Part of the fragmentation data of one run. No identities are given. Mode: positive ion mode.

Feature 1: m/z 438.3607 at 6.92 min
mz | rel. int. [%]
102.062 | 3
105.032 | 3
127.114 | 3
127.143 | 7
132.999 | 3
133.083 | 34
133.119 | 3
134.087 | 3
135.021 | 3
177.110 | 12
178.113 | 7
183.208 | 6
185.155 | 4
195.121 | 5
209.088 | 3
221.138 | 11
226.067 | 3
227.100 | 4
227.234 | 5
239.146 | 100
240.149 | 16
241.151 | 7
271.257 | 5
273.212 | 3
308.248 | 3
315.177 | 3
315.287 | 3
323.165 | 3
325.195 | 3
333.295 | 5
349.245 | 3
367.264 | 3
399.063 | 3
421.350 | 91
422.355 | 23
423.360 | 3

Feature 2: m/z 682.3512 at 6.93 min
mz | rel. int. [%]
102.066 | 15
105.033 | 8
108.084 | 14
115.074 | 26
117.089 | 47
124.079 | 29
131.066 | 16
133.084 | 100
134.089 | 16
143.105 | 26
146.092 | 53
155.097 | 32
157.083 | 9
157.120 | 15
166.088 | 10
168.104 | 25
175.092 | 14
175.131 | 23
177.111 | 74
188.102 | 13
190.119 | 17
199.122 | 34
210.116 | 9
221.136 | 54
233.171 | 15
243.149 | 24
265.164 | 29
271.170 | 8
276.151 | 8
309.188 | 14
337.102 | 38
353.212 | 13
365.133 | 47
366.135 | 27
441.266 | 17
537.324 | 10

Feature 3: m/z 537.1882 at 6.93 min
mz | rel. int. [%]
102.066 | 36
111.072 | 81
117.086 | 71
124.079 | 81
133.085 | 71
141.110 | 63
144.075 | 36
146.091 | 37
155.097 | 47
161.095 | 41
173.131 | 36
175.136 | 44
177.109 | 93
182.075 | 37
209.151 | 34
210.115 | 37
229.148 | 42
239.092 | 36
243.160 | 42
243.226 | 44
265.168 | 41
285.150 | 42
293.176 | 36
313.165 | 42
318.716 | 44
337.082 | 41
367.259 | 36
403.971 | 51
417.187 | 100
438.089 | 39
457.176 | 37
473.278 | 39
476.287 | 47
479.296 | 36
512.384 | 37
526.736 | 36

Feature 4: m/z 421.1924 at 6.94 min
mz | rel. int. [%]
105.034 | 16
111.072 | 12
121.066 | 11
121.103 | 12
123.040 | 22
133.084 | 66
147.032 | 12
150.027 | 12
151.092 | 21
171.133 | 11
177.090 | 55
178.094 | 16
178.114 | 15
179.098 | 19
183.208 | 19
187.154 | 13
195.122 | 22
225.106 | 13
230.082 | 14
239.147 | 100
239.184 | 11
240.149 | 33
255.094 | 11
274.182 | 12
278.223 | 12
281.054 | 54
282.065 | 13
289.197 | 12
294.133 | 14
365.141 | 11
371.125 | 11
377.170 | 13
377.323 | 11
381.073 | 16
381.181 | 12
401.216 | 12

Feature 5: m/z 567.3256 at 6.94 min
mz | rel. int. [%]
101.060 | 17
102.065 | 38
108.083 | 29
124.079 | 39
133.084 | 75
146.092 | 100
147.091 | 19
155.096 | 17
166.094 | 17
177.093 | 18
177.111 | 70
188.093 | 17
190.119 | 35
191.121 | 17
192.995 | 17
199.009 | 19
199.124 | 20
210.115 | 21
213.132 | 21
221.139 | 40
234.076 | 17
236.119 | 22
247.229 | 21
256.827 | 17
257.816 | 21
258.157 | 17
265.163 | 33
371.228 | 45
389.043 | 21
408.158 | 17
483.283 | 22
527.302 | 21
547.023 | 17
553.432 | 46
554.435 | 27
565.322 | 24

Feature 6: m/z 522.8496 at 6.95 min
mz | rel. int. [%]
102.062 | 6
105.032 | 6
117.089 | 7
124.079 | 6
133.087 | 6
168.104 | 10
175.133 | 6
177.091 | 10
177.110 | 16
178.094 | 9
199.123 | 6
200.992 | 6
221.135 | 13
227.163 | 6
243.151 | 7
265.164 | 6
273.179 | 6
291.216 | 9
327.202 | 7
328.285 | 7
331.226 | 10
355.427 | 6
363.220 | 6
418.192 | 6
445.393 | 6
447.289 | 6
503.365 | 6
511.879 | 12
512.875 | 9
514.356 | 13
514.861 | 7
515.351 | 8
520.383 | 25
520.897 | 10
521.211 | 100
521.316 | 6

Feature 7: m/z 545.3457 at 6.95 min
mz | rel. int. [%]
111.041 | 18
111.116 | 8
124.076 | 9
129.053 | 59
133.084 | 29
141.093 | 8
146.093 | 17
155.100 | 9
168.105 | 13
175.096 | 12
177.089 | 9
177.109 | 23
183.100 | 12
190.116 | 8
199.123 | 9
201.110 | 54
202.115 | 10
205.118 | 17
235.136 | 8
255.193 | 68
256.195 | 10
273.201 | 45
327.250 | 100
328.254 | 34
329.163 | 25
330.160 | 9
337.103 | 9
345.265 | 24
397.805 | 9
401.214 | 32
402.219 | 10
437.279 | 13
455.304 | 11
456.303 | 13
473.312 | 37
498.988 | 11

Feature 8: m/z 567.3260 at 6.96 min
mz | rel. int. [%]
102.067 | 42
108.084 | 21
117.090 | 31
124.078 | 23
133.084 | 100
134.086 | 13
137.104 | 15
146.093 | 52
155.097 | 68
164.107 | 13
168.107 | 13
175.127 | 19
177.110 | 81
190.117 | 22
199.121 | 22
204.152 | 13
210.117 | 15
216.144 | 14
221.139 | 69
232.134 | 15
234.177 | 13
252.155 | 14
257.190 | 15
257.803 | 13
260.710 | 13
265.161 | 18
281.156 | 13
294.185 | 13
320.675 | 14
349.193 | 15
365.134 | 18
371.227 | 58
415.245 | 13
452.246 | 13
553.431 | 95
554.426 | 32

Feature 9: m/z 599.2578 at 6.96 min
mz | rel. int. [%]
102.065 | 84
105.032 | 27
108.085 | 12
115.072 | 16
117.070 | 11
117.089 | 34
124.079 | 23
133.083 | 100
134.090 | 25
135.087 | 19
146.091 | 45
155.095 | 12
159.099 | 15
164.108 | 12
166.086 | 12
168.109 | 21
175.131 | 18
177.109 | 56
190.118 | 22
199.120 | 38
219.123 | 14
221.136 | 55
222.136 | 18
232.124 | 21
233.173 | 16
243.149 | 20
255.226 | 17
263.141 | 16
265.159 | 14
269.195 | 13
290.357 | 15
309.186 | 14
333.889 | 12
415.250 | 17
416.256 | 13
547.325 | 13

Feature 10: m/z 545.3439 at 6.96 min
mz | rel. int. [%]
101.059 | 30
102.068 | 19
109.080 | 12
111.044 | 26
124.079 | 11
129.052 | 57
133.084 | 23
135.089 | 10
146.090 | 9
162.103 | 9
177.090 | 16
177.111 | 14
178.103 | 9
183.096 | 10
188.104 | 11
201.111 | 46
208.122 | 9
217.121 | 11
221.136 | 13
232.125 | 11
235.813 | 13
255.192 | 67
256.196 | 17
256.961 | 11
273.205 | 19
305.142 | 10
327.249 | 100
328.256 | 37
329.159 | 23
337.105 | 16
345.259 | 14
381.993 | 11
401.213 | 24
455.295 | 25
473.308 | 12
543.397 | 12

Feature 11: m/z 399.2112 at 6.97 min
mz | rel. int. [%]
95.081 | 5
101.056 | 5
105.032 | 39
123.043 | 14
129.053 | 5
153.126 | 5
176.958 | 6
177.019 | 5
177.089 | 100
178.093 | 19
199.066 | 5
235.124 | 6
249.036 | 6
261.108 | 5
280.090 | 5
296.289 | 6
301.154 | 6
314.983 | 6
354.329 | 5
374.876 | 6
383.323 | 5
396.264 | 5
397.318 | 10

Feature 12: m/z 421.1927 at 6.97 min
mz | rel. int. [%]
105.031 | 84
149.021 | 27
160.039 | 25
171.133 | 25
177.089 | 33
178.092 | 100
217.085 | 27
219.224 | 30
239.140 | 23
262.015 | 24
277.090 | 27
281.050 | 71
286.189 | 24
323.111 | 33
327.274 | 24
328.101 | 34
353.159 | 24
401.205 | 43
402.220 | 25
403.324 | 42
407.339 | 28
418.187 | 29
419.193 | 29

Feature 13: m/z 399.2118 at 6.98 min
mz | rel. int. [%]
105.032 | 25
111.047 | 3
114.088 | 2
120.941 | 2
123.047 | 2
141.055 | 3
149.094 | 2
163.076 | 2
176.890 | 2
176.961 | 2
177.089 | 100
178.093 | 10
179.118 | 2
181.060 | 2
189.104 | 2
197.110 | 2
199.074 | 2
227.088 | 2
243.210 | 2
273.133 | 2
273.168 | 2
279.049 | 2
289.227 | 2
376.194 | 3
397.393 | 2

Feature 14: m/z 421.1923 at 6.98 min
mz | rel. int. [%]
105.032 | 47
123.039 | 24
133.083 | 20
149.018 | 29
155.044 | 27
171.145 | 31
177.043 | 23
177.091 | 57
178.097 | 33
229.214 | 25
236.076 | 24
239.147 | 67
240.147 | 52
251.046 | 52
254.954 | 27
264.253 | 25
278.094 | 25
281.051 | 100
282.045 | 25
324.224 | 24
326.106 | 25
337.112 | 23
337.232 | 25
337.681 | 24
362.224 | 25
383.183 | 25
401.084 | 23
419.180 | 28
419.311 | 24

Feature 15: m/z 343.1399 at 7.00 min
mz | rel. int. [%]
98.063 | 3
105.032 | 33
106.033 | 5
106.077 | 5
129.055 | 4
135.112 | 4
141.020 | 3
149.130 | 3
156.973 | 5
163.074 | 100
164.077 | 25
165.081 | 6
177.120 | 4
207.003 | 4
251.231 | 4
273.176 | 4
283.099 | 4
301.148 | 4
327.075 | 5
341.265 | 7

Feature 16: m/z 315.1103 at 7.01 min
mz | rel. int. [%]
105.033 | 20
106.034 | 6
127.091 | 5
149.058 | 100
150.061 | 15
177.090 | 15
258.253 | 5
261.182 | 6
268.223 | 7
283.193 | 6
285.174 | 5
295.137 | 5
296.046 | 7
303.668 | 6
313.157 | 4

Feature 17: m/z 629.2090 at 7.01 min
mz | rel. int. [%]
102.066 | 29
105.029 | 7
108.083 | 16
111.071 | 7
113.059 | 8
115.074 | 13
117.090 | 28
124.079 | 40
131.069 | 6
133.084 | 100
144.075 | 6
146.093 | 50
155.096 | 30
157.122 | 10
164.079 | 10
166.087 | 9
168.105 | 32
175.094 | 8
175.130 | 15
177.111 | 74
178.112 | 14
188.101 | 12
190.120 | 20
199.122 | 28
201.109 | 11
210.114 | 7
221.136 | 41
232.124 | 6
243.151 | 12
265.161 | 16
287.183 | 6
309.184 | 18
327.197 | 7
371.230 | 7
441.274 | 7
503.310 | 8

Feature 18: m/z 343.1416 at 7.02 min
mz | rel. int. [%]
105.032 | 42
106.036 | 9
111.116 | 4
151.069 | 4
163.074 | 100
164.077 | 19
165.075 | 4
186.005 | 4
193.152 | 4
195.094 | 4
256.216 | 4
257.143 | 3
309.198 | 7
327.245 | 3
341.277 | 2

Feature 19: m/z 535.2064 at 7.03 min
mz | rel. int. [%]
105.032 | 36
111.072 | 23
113.061 | 22
115.076 | 33
117.088 | 36
119.050 | 52
120.053 | 28
124.081 | 21
133.087 | 100
137.056 | 28
142.115 | 23
177.085 | 24
177.109 | 58
188.096 | 25
190.119 | 22
191.101 | 25
191.181 | 20
199.122 | 25
219.120 | 20
221.135 | 23
233.074 | 24
243.150 | 47
249.928 | 23
270.249 | 20
287.168 | 20
293.220 | 22
322.247 | 22
337.100 | 26
349.221 | 24
363.986 | 22
367.107 | 30
400.076 | 21
416.263 | 21
459.266 | 22
506.241 | 31
532.389 | 35

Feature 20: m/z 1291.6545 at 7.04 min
mz | rel. int. [%]
111.043 | 18
129.052 | 30
130.059 | 16
183.101 | 25
201.111 | 98
202.115 | 25
203.114 | 23
233.168 | 13
255.158 | 52
256.160 | 22
273.169 | 94
274.171 | 20
383.206 | 12
401.214 | 100
402.213 | 28
403.224 | 20
455.255 | 17
473.269 | 38
474.268 | 13
511.255 | 11
529.272 | 11
601.318 | 14
602.327 | 10
673.378 | 28
691.378 | 12
801.422 | 12
802.418 | 12
873.479 | 20
874.484 | 10
891.489 | 16
1001.526 | 13
1074.578 | 16
1201.644 | 13
1273.693 | 52
1274.691 | 24
1275.699 | 17

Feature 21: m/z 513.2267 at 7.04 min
mz | rel. int. [%]
91.052 | 9
105.034 | 26
106.035 | 7
117.090 | 13
118.089 | 7
119.048 | 33
123.039 | 14
129.053 | 7
134.093 | 7
146.090 | 8
149.055 | 9
155.096 | 12
163.079 | 7
166.087 | 8
167.105 | 7
177.059 | 7
177.089 | 100
178.090 | 28
191.104 | 64
225.906 | 9
234.140 | 9
265.100 | 7
285.150 | 7
293.065 | 7
301.147 | 7
321.102 | 7
366.303 | 7
370.179 | 7
377.189 | 12
378.200 | 9
391.206 | 26
392.211 | 11
393.210 | 7
451.286 | 8
497.286 | 7
511.349 | 7

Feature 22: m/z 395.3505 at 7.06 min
mz | rel. int. [%]
95.082 | 14
105.034 | 24
105.068 | 17
111.118 | 17
125.095 | 16
131.082 | 24
133.088 | 27
134.093 | 15
135.117 | 22
141.166 | 16
143.081 | 14
144.089 | 14
145.099 | 27
159.114 | 22
165.165 | 17
173.133 | 24
177.089 | 49
195.121 | 76
196.126 | 21
201.162 | 14
205.196 | 24
251.045 | 21
272.260 | 15
290.291 | 15
296.090 | 16
296.939 | 19
301.296 | 14
302.297 | 19
311.278 | 16
330.309 | 15
337.020 | 16
357.247 | 14
377.024 | 14
377.323 | 100
378.323 | 14
380.317 | 19

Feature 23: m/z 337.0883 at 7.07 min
mz | rel. int. [%]
97.100 | 21
149.052 | 23
149.098 | 27
162.093 | 23
177.087 | 89
192.978 | 25
199.165 | 100
200.171 | 30
207.163 | 22
209.088 | 24
215.069 | 25
219.018 | 19
239.970 | 34
242.002 | 22
264.945 | 19
267.163 | 22
303.311 | 19
314.049 | 20

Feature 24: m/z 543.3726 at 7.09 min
mz | rel. int. [%]
108.083 | 29
117.086 | 27
124.082 | 35
133.085 | 100
143.082 | 33
146.093 | 42
157.120 | 42
175.128 | 49
185.783 | 32
200.792 | 33
201.107 | 37
221.136 | 39
233.176 | 67
245.149 | 32
272.174 | 29
273.169 | 34
281.166 | 29
337.108 | 33
342.201 | 28
349.258 | 36
374.230 | 31
388.239 | 28
399.997 | 29
403.216 | 28
413.288 | 29
434.758 | 28
436.783 | 28
468.489 | 37
498.500 | 42
509.997 | 48
527.372 | 31
534.884 | 100
535.388 | 52
535.888 | 40
537.854 | 29
541.452 | 29

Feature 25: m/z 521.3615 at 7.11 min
mz | rel. int. [%]
102.066 | 19
117.088 | 14
132.072 | 10
133.083 | 30
137.105 | 11
146.091 | 14
157.003 | 9
166.125 | 9
172.115 | 10
175.091 | 11
175.131 | 18
177.086 | 11
177.110 | 47
188.112 | 10
190.119 | 10
199.123 | 15
219.118 | 10
221.136 | 36
243.145 | 17
265.158 | 16
356.691 | 10
364.210 | 10
374.230 | 9
393.798 | 17
509.997 | 9
510.905 | 11
512.864 | 100
513.370 | 34
513.875 | 41
515.342 | 31
515.855 | 22
517.012 | 9
518.331 | 10

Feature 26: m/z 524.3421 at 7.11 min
mz | rel. int. [%]
102.067 | 26
124.079 | 12
133.084 | 29
177.109 | 18
190.116 | 11
195.152 | 11
199.121 | 19
204.152 | 11
215.144 | 11
221.135 | 10
263.135 | 10
279.837 | 12
395.485 | 11
397.274 | 11
414.767 | 11
418.232 | 10
468.847 | 13
512.866 | 39
513.370 | 61
513.870 | 22
514.375 | 24
515.350 | 41
515.847 | 52
516.351 | 16
521.217 | 60
521.382 | 46
521.425 | 19
521.882 | 100
522.213 | 41
522.386 | 27

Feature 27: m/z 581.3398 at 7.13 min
mz | rel. int. [%]
102.067 | 57
124.079 | 52
133.084 | 77
137.063 | 16
146.093 | 61
155.098 | 44
157.124 | 14
166.092 | 14
168.108 | 16
175.132 | 21
177.089 | 46
177.110 | 100
178.091 | 18
188.123 | 15
190.116 | 21
197.118 | 14
199.125 | 23
215.136 | 14
221.137 | 25
232.125 | 22
235.798 | 14
241.869 | 14
254.139 | 18
265.163 | 25
271.157 | 14
287.178 | 15
302.706 | 14
309.191 | 20
312.778 | 14
323.866 | 14
324.951 | 15
372.966 | 16
376.711 | 14
377.188 | 28
414.079 | 15
428.266 | 14

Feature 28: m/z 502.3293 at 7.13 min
mz | rel. int. [%]
123.045 | 12
124.081 | 12
133.084 | 30
146.091 | 14
177.090 | 27
178.116 | 19
186.114 | 13
189.779 | 13
199.125 | 25
210.115 | 13
212.123 | 13
221.137 | 32
259.172 | 15
265.161 | 17
276.158 | 13
309.002 | 12
353.196 | 14
377.193 | 16
406.252 | 12
490.854 | 68
491.359 | 64
491.858 | 21
492.372 | 27
493.334 | 67
493.838 | 39
494.335 | 24
494.853 | 15
499.265 | 17
499.372 | 100
499.873 | 56
500.374 | 20

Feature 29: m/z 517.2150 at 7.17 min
mz | rel. int. [%]
101.058 | 31
105.032 | 43
111.043 | 26
124.077 | 16
129.052 | 27
133.085 | 14
168.101 | 15
177.089 | 100
201.111 | 41
202.112 | 12
242.077 | 12
255.160 | 12
257.067 | 36
273.168 | 54
275.078 | 44
276.075 | 12
279.074 | 11
347.140 | 12
361.096 | 20
377.191 | 14
379.103 | 14
385.112 | 25
398.221 | 12
400.195 | 16
400.695 | 14
401.205 | 25
403.119 | 13
439.162 | 49
440.158 | 14
441.169 | 19
448.233 | 14
457.171 | 79
459.165 | 13
461.283 | 14
499.234 | 15
515.389 | 14

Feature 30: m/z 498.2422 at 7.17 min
mz | rel. int. [%]
101.057 | 7
105.031 | 19
106.036 | 7
111.043 | 25
123.041 | 7
124.081 | 5
129.053 | 7
130.057 | 5
133.082 | 6
147.066 | 9
177.089 | 100
178.093 | 16
183.098 | 7
201.109 | 73
202.114 | 10
228.133 | 25
229.143 | 7
232.131 | 5
255.156 | 6
273.170 | 34
274.171 | 7
328.186 | 15
328.684 | 9
329.692 | 5
337.194 | 9
341.073 | 5
377.196 | 9
378.192 | 5
401.213 | 40
403.232 | 6
428.232 | 18
428.732 | 8
470.169 | 5
473.273 | 9
474.280 | 8
496.389 | 9

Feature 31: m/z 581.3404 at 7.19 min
mz | rel. int. [%]
102.066 | 24
108.083 | 13
117.088 | 26
118.096 | 13
124.080 | 25
129.053 | 12
133.084 | 100
135.107 | 12
137.110 | 26
146.091 | 21
151.083 | 12
155.095 | 13
166.123 | 21
175.131 | 16
177.111 | 30
178.113 | 16
188.103 | 23
190.115 | 18
199.124 | 13
214.123 | 13
221.137 | 29
232.128 | 13
233.172 | 13
259.152 | 11
265.157 | 19
266.161 | 18
270.174 | 13
271.123 | 13
309.190 | 14
337.093 | 16
359.705 | 12
371.221 | 17
435.741 | 12
459.803 | 15
503.303 | 12
564.335 | 13

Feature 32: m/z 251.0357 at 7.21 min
mz | rel. int. [%]
109.098 | 51
128.057 | 44
152.059 | 78
153.068 | 36
193.918 | 42
196.914 | 51
213.013 | 56
232.167 | 42
233.033 | 100
234.040 | 44

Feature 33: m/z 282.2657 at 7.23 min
mz | rel. int. [%]
95.084 | 23
105.028 | 25
109.099 | 42
111.112 | 64
114.090 | 53
121.098 | 46
125.094 | 45
125.134 | 30
128.107 | 46
135.114 | 73
149.134 | 91
151.150 | 26
153.127 | 32
153.158 | 23
154.131 | 23
156.138 | 24
169.196 | 23
170.148 | 55
177.162 | 34
178.158 | 25
181.162 | 27
183.172 | 28
184.166 | 61
198.180 | 38
205.191 | 30
209.190 | 46
223.235 | 26
226.212 | 26
240.230 | 27
243.231 | 64
247.240 | 100
248.243 | 30
249.245 | 42
265.252 | 86
266.075 | 25
266.253 | 36

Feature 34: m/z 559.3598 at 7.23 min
mz | rel. int. [%]
101.058 | 18
102.065 | 9
105.068 | 7
108.084 | 7
111.042 | 20
117.088 | 11
124.082 | 8
129.053 | 30
133.083 | 24
146.091 | 14
155.093 | 8
157.117 | 8
163.072 | 7
168.106 | 9
177.110 | 28
196.020 | 7
209.197 | 7
215.126 | 38
221.132 | 13
222.133 | 12
255.194 | 30
287.185 | 13
327.249 | 19
341.265 | 100
342.269 | 25
343.273 | 10
345.258 | 12
357.183 | 9
359.278 | 10
415.231 | 31
416.233 | 15
469.314 | 9
487.321 | 12
489.336 | 14
542.377 | 9
557.370 | 15

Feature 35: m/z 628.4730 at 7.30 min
mz | rel. int. [%]
102.066 | 14
108.083 | 7
113.059 | 8
117.088 | 8
124.079 | 14
131.069 | 6
133.084 | 63
134.089 | 5
144.075 | 6
146.091 | 20
147.098 | 6
157.085 | 6
168.105 | 10
175.088 | 5
175.131 | 14
177.110 | 35
190.122 | 6
199.124 | 10
221.136 | 17
242.252 | 5
243.152 | 9
265.163 | 10
266.163 | 5
283.178 | 8
285.277 | 15
307.177 | 5
309.190 | 6
310.189 | 5
327.193 | 5
329.300 | 7
330.305 | 5
351.692 | 5
415.248 | 24
611.473 | 100
612.473 | 34
613.479 | 8

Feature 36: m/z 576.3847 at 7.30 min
mz | rel. int. [%]
101.058 | 29
102.067 | 22
105.032 | 34
111.041 | 45
129.056 | 34
133.083 | 24
166.092 | 12
177.091 | 67
199.123 | 32
215.125 | 66
243.148 | 12
255.195 | 23
257.201 | 16
259.162 | 14
273.167 | 52
274.174 | 17
277.213 | 13
287.178 | 19
327.253 | 42
328.254 | 16
341.267 | 100
342.269 | 21
345.263 | 13
359.275 | 17
401.214 | 54
415.233 | 45
416.234 | 17
429.247 | 13
473.305 | 16
487.335 | 22
541.372 | 80
542.376 | 19
543.370 | 14
559.380 | 60
560.388 | 23
561.401 | 12

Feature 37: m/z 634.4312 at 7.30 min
mz | rel. int. [%]
102.062 | 23
108.083 | 26
109.098 | 9
117.088 | 12
124.079 | 57
133.085 | 100
146.092 | 32
155.101 | 26
164.101 | 10
166.129 | 17
168.104 | 33
169.103 | 10
175.094 | 11
175.133 | 14
177.109 | 56
178.115 | 19
190.117 | 17
193.114 | 11
199.125 | 27
212.133 | 18
218.118 | 12
221.137 | 44
233.172 | 11
243.150 | 17
265.164 | 17
283.169 | 12
294.181 | 10
309.188 | 12
321.833 | 10
397.238 | 11
402.215 | 10
503.294 | 10
528.289 | 10
591.358 | 11
617.385 | 11
631.509 | 15

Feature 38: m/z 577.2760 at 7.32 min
mz | rel. int. [%]
93.066 | 7
102.065 | 14
105.032 | 36
106.034 | 11
111.041 | 25
117.090 | 14
124.077 | 15
129.052 | 17
133.082 | 17
174.085 | 7
175.130 | 9
177.089 | 100
178.093 | 23
178.116 | 12
179.094 | 7
183.101 | 7
199.119 | 11
201.109 | 14
255.158 | 10
255.193 | 9
273.166 | 37
274.172 | 17
302.208 | 8
341.269 | 46
342.267 | 19
359.271 | 10
377.196 | 23
399.349 | 8
401.217 | 30
402.222 | 15
415.229 | 11
416.235 | 12
541.372 | 23
542.371 | 13
559.383 | 30
560.383 | 11

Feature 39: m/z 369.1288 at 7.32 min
mz | rel. int. [%]
101.044 | 13
105.032 | 100
106.037 | 16
123.042 | 9
129.022 | 11
147.066 | 12
166.991 | 10
169.021 | 12
169.124 | 12
177.089 | 78
178.091 | 24
178.999 | 11
179.086 | 10
183.101 | 10
185.011 | 17
187.027 | 10
203.019 | 13
209.051 | 10
209.134 | 10
239.060 | 12
255.160 | 10
257.069 | 48
258.075 | 18
269.071 | 15
273.068 | 9
275.076 | 30
289.036 | 13
312.135 | 9
345.099 | 13
346.237 | 9
354.996 | 11
355.071 | 10
361.095 | 24
362.092 | 20
363.115 | 9
367.142 | 10

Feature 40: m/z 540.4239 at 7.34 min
mz | rel. int. [%]
102.066 | 4
120.077 | 2
123.040 | 4
127.146 | 2
133.084 | 12
141.160 | 2
144.077 | 2
155.100 | 3
168.105 | 2
175.097 | 4
175.128 | 4
177.110 | 14
178.112 | 4
197.221 | 3
221.135 | 8
239.146 | 3
241.246 | 4
265.160 | 3
274.179 | 3
285.276 | 8
286.282 | 2
309.189 | 4
309.275 | 3
327.198 | 19
328.207 | 7
329.302 | 16
330.302 | 4
369.136 | 4
373.327 | 4
391.344 | 3
435.368 | 3
479.389 | 3
505.398 | 2
523.418 | 100
524.421 | 37
525.424 | 7

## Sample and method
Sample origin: Homo sapiens
Acquired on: maXis
Run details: material: skin swab
Title: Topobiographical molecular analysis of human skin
